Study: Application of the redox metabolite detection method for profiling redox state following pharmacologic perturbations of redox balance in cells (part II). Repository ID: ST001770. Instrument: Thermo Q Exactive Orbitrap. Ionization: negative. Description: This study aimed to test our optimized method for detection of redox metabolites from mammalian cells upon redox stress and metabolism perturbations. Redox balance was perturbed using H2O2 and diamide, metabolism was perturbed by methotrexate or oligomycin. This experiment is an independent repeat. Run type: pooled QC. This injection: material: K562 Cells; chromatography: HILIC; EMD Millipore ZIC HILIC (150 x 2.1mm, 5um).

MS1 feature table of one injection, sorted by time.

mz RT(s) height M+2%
379.144 194 8.6e4 -
220.147 194 8.2e4 -
200.174 194 6.4e4 -
391.005 194 6.3e4 -
139.023 194 6.2e4 -
176.039 196 9.3e5 -
290.979 196 5.7e5 -
179.000 196 2.5e5 -
149.000 196 1.3e5 -
287.997 196 9.8e4 -
307.989 196 6.3e4 -
152.971 198 8.5e5 -
81.046 198 8.0e5 -
260.923 198 6.0e5 -
224.978 198 4.4e5 -
480.891 198 2.7e5 15
111.009 198 2.5e5 -
462.900 198 2.1e5 -
144.067 198 2.0e5 -
267.124 198 1.6e5 -
323.908 198 1.3e5 -
379.992 198 1.1e5 -
414.920 198 1.1e5 -
292.975 198 7.7e4 -
162.993 198 7.1e4 -
319.598 198 6.3e4 -
335.017 198 6.3e4 -
188.939 198 6.3e4 -
398.994 198 5.9e4 -
392.986 200 5.1e5 -
685.205 200 4.1e5 -
216.933 200 3.3e5 -
367.981 200 2.6e5 -
363.109 200 2.1e5 -
270.008 200 1.9e5 -
211.061 200 1.9e5 -
493.997 200 1.3e5 -
558.835 200 1.1e5 -
449.970 200 1.1e5 -
262.919 200 8.1e4 -
223.980 200 8.0e4 -
440.944 200 7.1e4 -
301.996 200 6.9e4 -
257.030 200 6.0e4 -
398.002 202 1.7e5 -
575.092 202 1.4e5 -
398.952 203 7.4e5 -
167.989 203 7.3e5 -
275.988 203 4.5e5 -
191.020 203 3.3e5 -
204.981 203 2.9e5 -
178.984 203 2.0e5 -
242.013 203 1.6e5 -
177.997 203 1.6e5 -
71.014 203 1.2e5 -
130.087 203 1.1e5 -
373.084 203 1.1e5 -
105.021 203 1.1e5 -
365.952 203 9.9e4 -
291.983 203 8.2e4 -
387.957 203 5.9e4 -
694.894 204 7.9e4 -
150.986 205 9.6e5 -
151.964 205 6.5e5 -
400.949 205 3.4e5 -
267.091 205 2.9e5 -
168.013 205 2.1e5 -
312.172 205 2.0e5 -
182.484 205 1.6e5 -
488.912 205 1.6e5 -
465.900 205 1.5e5 -
161.009 205 1.4e5 -
309.958 205 1.0e5 -
232.119 205 9.9e4 -
242.004 205 6.5e4 -
271.985 205 6.5e4 -
351.103 206 7.9e5 -
124.991 207 9.5e5 -
167.994 207 3.5e5 -
200.966 207 3.4e5 -
117.019 207 3.1e5 -
151.999 207 2.9e5 -
204.976 207 2.3e5 -
307.961 207 2.0e5 -
165.997 207 1.9e5 -
101.024 207 1.6e5 -
297.047 207 1.4e5 -
123.999 207 1.4e5 -
450.915 207 1.1e5 -
301.996 207 9.5e4 -
273.124 207 8.4e4 -
292.192 207 6.2e4 -
87.045 209 8.7e5 -
73.030 209 6.5e5 -
145.051 209 3.6e5 -
276.980 209 3.5e5 -
404.929 209 3.1e5 -
321.985 209 2.3e5 -
399.956 209 2.0e5 -
352.106 209 1.9e5 -
155.000 209 1.7e5 -
97.983 209 1.6e5 -
250.145 209 1.2e5 -
638.027 209 1.1e5 -
464.893 209 1.0e5 -
410.990 209 1.0e5 -
223.029 209 9.3e4 -
256.092 209 8.9e4 -
427.968 210 1.1e5 -
229.135 211 4.6e5 -
552.936 211 3.2e5 -
169.014 211 1.9e5 -
341.957 211 1.9e5 -
93.035 211 1.8e5 -
524.868 211 1.6e5 -
427.174 211 1.5e5 -
410.932 211 1.4e5 -
426.707 211 1.3e5 -
404.165 211 1.3e5 -
448.919 213 9.8e5 -
184.952 213 6.2e5 -
255.089 213 5.2e5 -
135.971 213 3.1e5 -
120.009 213 3.1e5 -
190.970 213 3.1e5 -
168.966 213 3.1e5 -
428.903 213 3.0e5 -
412.967 213 2.9e5 -
258.977 213 2.6e5 -
241.217 213 2.3e5 -
169.008 213 2.0e5 -
426.701 214 2.2e5 -
592.754 214 6.4e4 -
878.868 215 6.3e5 -
150.056 215 6.3e5 -
877.872 215 6.2e5 -
290.957 215 5.8e5 -
431.932 215 4.3e5 -
308.959 215 3.0e5 -
898.850 215 3.0e5 -
220.179 215 3.0e5 -
281.089 215 2.2e5 -
230.962 215 1.8e5 -
427.002 215 1.8e5 -
309.108 215 1.7e5 -
375.940 215 1.4e5 -
296.956 215 1.2e5 -
184.952 218 9.8e5 -
184.969 218 8.9e5 -
95.014 218 4.9e5 -
384.943 218 4.4e5 -
80.965 218 2.2e5 -
249.150 218 2.0e5 -
264.161 218 1.5e5 -
293.953 219 3.0e5 -
152.982 220 8.3e5 -
106.736 220 5.6e5 -
231.950 220 4.3e5 -
335.947 220 4.2e5 -
125.997 220 4.2e5 -
84.975 220 4.0e5 -
85.030 220 3.9e5 -
268.046 220 3.9e5 -
223.985 220 3.8e5 -
126.990 220 3.5e5 -
322.980 220 2.9e5 -
97.983 220 2.4e5 -
459.327 220 1.8e5 -
139.964 222 9.9e5 -
92.014 222 7.7e5 -
128.035 222 6.8e5 -
141.955 222 6.4e5 -
113.960 222 6.0e5 -
153.007 222 5.9e5 -
528.858 222 4.4e5 -
527.864 222 4.4e5 -
200.956 222 3.7e5 -
144.959 222 3.2e5 -
136.990 222 2.9e5 -
127.968 222 2.9e5 -
319.598 222 2.0e5 -
309.109 222 1.9e5 -
229.130 222 1.9e5 -
230.962 222 1.5e5 -
155.976 224 8.6e5 -
155.963 224 7.9e5 -
152.983 224 7.0e5 -
136.994 224 5.7e5 -
98.991 224 3.4e5 -
80.980 224 3.2e5 -
426.834 224 2.4e5 -
154.993 226 5.6e5 -
166.051 226 5.3e5 -
426.993 226 2.8e5 -
326.188 226 2.8e5 -
92.998 226 2.7e5 -
427.037 226 2.2e5 -
263.954 226 2.2e5 -
291.098 226 2.1e5 -
426.977 228 8.5e5 -
290.105 228 6.3e5 -
383.951 228 5.0e5 -
291.949 228 5.0e5 -
372.958 228 2.9e5 -
366.971 229 4.3e5 -
138.968 230 1.0e6 -
333.092 230 7.4e5 -
108.975 230 5.2e5 -
495.892 230 4.2e5 -
231.955 230 2.7e5 -
109.983 232 7.3e5 -
227.202 232 5.3e5 -
395.015 235 7.7e5 -
258.998 237 1.1e6 -
262.989 241 9.4e5 -
286.972 243 8.4e5 -
395.181 245 1.1e6 -
305.978 247 9.4e5 -
259.963 282 6.8e5 -
278.983 284 7.3e5 -
685.205 287 5.5e5 -
233.986 288 8.8e5 -
243.081 288 8.6e5 -
395.169 290 7.0e5 -
227.202 290 6.0e5 -
258.090 290 5.3e5 -
584.977 290 4.6e5 -
293.176 290 3.9e5 -
255.233 292 1.0e6 -
184.961 292 9.0e5 -
258.999 292 7.2e5 -
144.067 296 9.6e5 -
325.185 296 6.5e5 -
283.264 296 6.2e5 -
395.046 296 4.2e5 -
258.024 296 3.6e5 -
184.023 298 4.0e5 -
159.985 298 3.3e5 -
372.957 299 2.5e5 -
592.001 299 2.1e5 -
311.169 300 8.2e5 -
395.941 300 6.8e5 -
394.916 300 6.4e5 -
81.046 300 6.1e5 -
277.017 300 5.3e5 -
274.006 300 4.8e5 -
594.979 300 4.6e5 -
625.952 300 4.0e5 -
142.051 300 3.6e5 -
95.014 302 4.6e5 -
231.012 302 4.5e5 -
257.937 302 3.7e5 -
257.951 302 2.7e5 -
322.988 302 2.6e5 -
171.139 305 6.1e5 -
123.986 305 3.7e5 -
399.960 305 2.2e5 -
270.042 307 6.5e5 -
278.012 307 5.7e5 -
158.998 307 5.6e5 -
129.092 307 3.9e5 -
396.934 307 3.3e5 -
244.008 307 2.0e5 -
84.443 307 1.7e5 -
761.971 309 1.0e6 -
814.922 309 7.3e5 -
196.041 309 6.7e5 -
199.171 309 5.6e5 -
834.906 309 4.8e5 -
122.001 309 4.6e5 -
320.007 309 3.5e5 -
342.097 309 3.2e5 -
820.576 309 3.0e5 -
226.083 309 2.1e5 -
220.008 309 1.7e5 -
606.053 309 1.7e5 -
103.040 311 9.9e5 -
91.040 311 6.7e5 -
84.332 311 5.0e5 -
128.997 311 4.6e5 -
214.009 311 4.4e5 -
394.916 311 2.4e5 -
495.893 311 2.0e5 -
253.217 313 2.5e5 -
246.024 313 2.4e5 -
108.004 313 2.2e5 -
326.188 313 1.2e5 -
225.034 313 1.1e5 -
290.013 314 2.8e5 -
187.022 315 5.9e5 -
339.200 315 3.3e5 -
154.981 315 3.0e5 -
395.176 315 2.5e5 -
199.022 315 2.4e5 -
233.155 315 2.2e5 -
205.160 315 1.8e5 -
129.056 315 1.6e5 -
248.002 315 1.4e5 -
363.017 317 4.7e5 -
73.030 317 4.7e5 -
462.919 317 3.9e5 -
123.009 317 3.6e5 -
282.252 317 3.4e5 -
336.020 317 2.9e5 -
762.970 317 2.8e5 -
587.996 317 2.6e5 -
366.003 317 2.4e5 -
297.153 317 1.8e5 -
391.034 317 1.4e5 -
459.328 317 1.1e5 -
563.007 317 1.1e5 -
261.150 317 9.8e4 -
780.953 319 9.5e5 -
171.103 319 4.1e5 -
274.998 319 2.6e5 -
80.779 319 2.3e5 -
279.233 319 2.2e5 -
184.961 319 2.1e5 -
241.217 319 1.8e5 -
249.150 319 1.7e5 -
328.046 319 1.3e5 -
278.020 319 1.3e5 -
130.093 322 8.1e5 -
91.022 322 7.4e5 -
131.084 322 3.7e5 -
275.029 322 3.6e5 -
802.934 322 3.3e5 -
80.780 322 3.1e5 -
363.012 322 2.3e5 -
394.756 322 1.3e5 -
297.048 322 1.2e5 -
220.008 322 1.1e5 -
284.268 322 9.2e4 -
627.950 322 8.5e4 -
232.007 322 8.4e4 -
147.030 324 7.2e5 -
365.992 324 5.9e5 -
135.030 324 3.7e5 -
118.005 324 3.6e5 -
80.965 324 3.1e5 -
87.045 324 2.3e5 -
299.035 324 1.6e5 -
343.968 324 1.5e5 -
294.994 324 1.5e5 -
311.995 324 1.3e5 -
337.013 324 1.2e5 -
394.876 324 1.2e5 -
288.918 324 1.2e5 -
342.599 324 1.0e5 -
384.976 326 9.4e5 -
593.978 326 3.7e5 -
425.989 326 3.0e5 -
367.007 326 2.4e5 -
76.970 326 1.7e5 -
583.016 326 1.7e5 -
230.982 326 1.5e5 -
428.933 326 1.5e5 -
263.023 326 1.3e5 -
225.034 326 1.2e5 -
400.949 326 1.1e5 -
297.883 326 1.1e5 -
529.020 326 1.0e5 -
340.204 326 1.0e5 -
245.030 328 2.7e5 -
220.179 328 2.5e5 -
394.924 328 1.5e5 -
264.160 328 1.4e5 -
250.145 328 1.2e5 -
380.987 328 1.2e5 -
574.082 328 1.1e5 -
297.244 328 1.1e5 -
588.990 328 1.1e5 -
460.902 328 1.0e5 -
585.981 328 1.0e5 -
238.128 329 1.1e5 -
89.014 330 6.4e5 -
89.031 330 4.5e5 -
179.056 330 4.2e5 -
89.016 330 3.5e5 -
89.016 330 2.6e5 -
748.981 330 2.6e5 -
257.089 330 2.1e5 -
271.995 330 1.7e5 -
89.012 330 1.5e5 -
294.179 330 1.3e5 -
557.021 330 1.1e5 -
379.979 330 1.0e5 -
288.918 330 7.5e4 -
89.002 332 7.5e5 -
89.034 332 4.3e5 -
424.968 332 1.9e5 -
432.922 332 1.3e5 -
225.034 332 1.0e5 -
284.268 332 8.8e4 -
226.084 332 7.6e4 -
263.041 334 6.0e5 -
92.032 334 1.5e5 -
336.020 334 1.5e5 -
311.995 334 1.3e5 -
275.973 334 8.9e4 -
